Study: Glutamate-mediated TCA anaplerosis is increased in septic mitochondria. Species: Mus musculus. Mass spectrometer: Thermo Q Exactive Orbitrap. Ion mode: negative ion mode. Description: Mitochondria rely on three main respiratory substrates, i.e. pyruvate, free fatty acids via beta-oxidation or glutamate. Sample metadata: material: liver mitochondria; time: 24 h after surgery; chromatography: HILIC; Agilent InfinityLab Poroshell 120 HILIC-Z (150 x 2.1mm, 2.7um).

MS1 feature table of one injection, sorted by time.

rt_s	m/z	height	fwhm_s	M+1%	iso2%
575	192.989	4.1e6	18	-	-
575	230.945	2.8e5	16	-	-
575	294.185	2.3e5	16	-	-
575	208.984	2.2e5	18	-	-
575	222.978	2.6e5	11	-	-
575	378.935	2.4e5	10	-	-
576	244.960	2.3e6	11	2	-
576	237.015	2.2e6	18	6	-
576	362.121	3.2e5	8	-	-
576	274.980	2.3e5	18	-	-
576	260.105	1.4e6	13	16	-
576	274.992	9.6e5	20	6	-
576	453.103	5.6e5	15	21	-
576	374.194	3.1e5	11	-	-
576	285.038	2.2e5	16	-	-
576	290.957	2.1e5	16	-	-
577	319.018	4.3e5	20	-	-
577	326.964	3.8e5	12	-	-
578	111.989	2.1e5	15	-	-
579	75.009	1.9e6	239	-	-
579	168.944	4.4e5	18	-	-
579	214.971	2.9e5	20	-	-
579	151.063	3.8e6	20	-	-
579	296.974	9.0e5	20	-	-
579	166.018	3.4e5	12	-	-
581	399.274	2.6e5	12	-	-
581	318.150	2.2e5	11	-	-
583	288.121	3.6e6	9	12	-
583	310.103	9.6e5	8	-	-
585	162.020	6.9e5	139	-	-
585	119.025	2.6e5	98	-	-
585	122.061	2.5e5	288	-	-
585	150.056	3.4e5	436	-	-
590	279.085	1.4e6	17	12	9
590	255.048	5.8e5	87	-	-
590	217.084	5.3e5	12	8	-
590	387.027	4.6e5	90	11	-
590	540.280	3.4e5	8	27	-
590	185.044	4.7e6	54	-	-
591	401.131	3.7e6	39	15	2
591	127.015	2.8e6	17	-	-
591	122.025	1.7e6	289	-	-
591	483.135	1.2e6	40	19	-
591	445.158	7.4e5	63	15	-
591	423.113	6.7e5	21	13	-
591	683.225	4.2e5	2	-	-
592	201.026	2.7e6	80	-	-
593	311.108	6.0e5	15	19	-
594	330.168	2.7e5	11	17	31
596	119.035	8.0e5	64	-	-
597	273.146	4.2e6	9	12	-
597	278.163	9.8e5	9	8	-
597	355.149	3.9e5	9	16	-
597	241.120	2.9e5	10	-	-
598	304.131	2.0e6	9	17	-
598	386.134	2.4e5	9	20	-
599	164.003	7.4e5	12	-	-
600	322.045	3.6e5	16	-	-
601	274.120	2.0e6	18	14	-
603	146.966	1.4e6	8	-	-
603	119.947	2.9e5	16	-	-
603	143.992	1.9e6	16	-	-
603	404.106	6.5e5	16	14	-
604	188.018	2.0e6	17	4	-
604	187.073	3.8e5	13	-	-
604	236.041	2.3e5	15	-	-
605	229.012	2.6e5	15	-	-
605	88.041	2.6e5	12	-	-
606	130.051	1.5e6	12	5	-
606	279.136	4.4e5	12	16	-
606	212.055	2.7e5	11	-	-
607	344.183	2.5e5	15	-	-
609	261.030	3.1e5	113	-	-
609	268.100	2.4e5	12	-	-
611	267.097	2.1e6	12	-	-
611	349.100	3.3e5	12	15	-
612	316.189	4.3e5	15	-	-
612	302.137	2.1e5	21	-	-
613	187.109	3.8e5	157	-	-
614	116.072	9.2e5	11	-	-
614	335.084	6.3e5	11	16	-
614	169.099	2.3e5	11	-	-
614	231.099	4.1e6	11	10	-
614	253.081	3.9e6	10	9	-
614	306.147	1.2e6	10	-	-
614	346.163	2.3e5	19	-	-
615	213.089	2.0e6	12	10	-
616	113.036	2.1e5	11	-	-
616	305.019	2.9e5	7	-	-
617	173.045	1.5e6	140	-	-
617	106.070	4.4e5	139	-	-
617	151.063	4.1e6	42	-	-
617	662.102	6.8e5	7	22	-
617	233.066	3.6e5	91	-	-
620	110.976	8.2e5	18	-	-
620	300.103	2.7e5	9	-	-
620	300.194	5.8e5	9	18	-
621	127.015	2.6e6	54	-	-
621	87.009	7.2e5	223	-	-
623	387.190	2.9e5	20	18	-
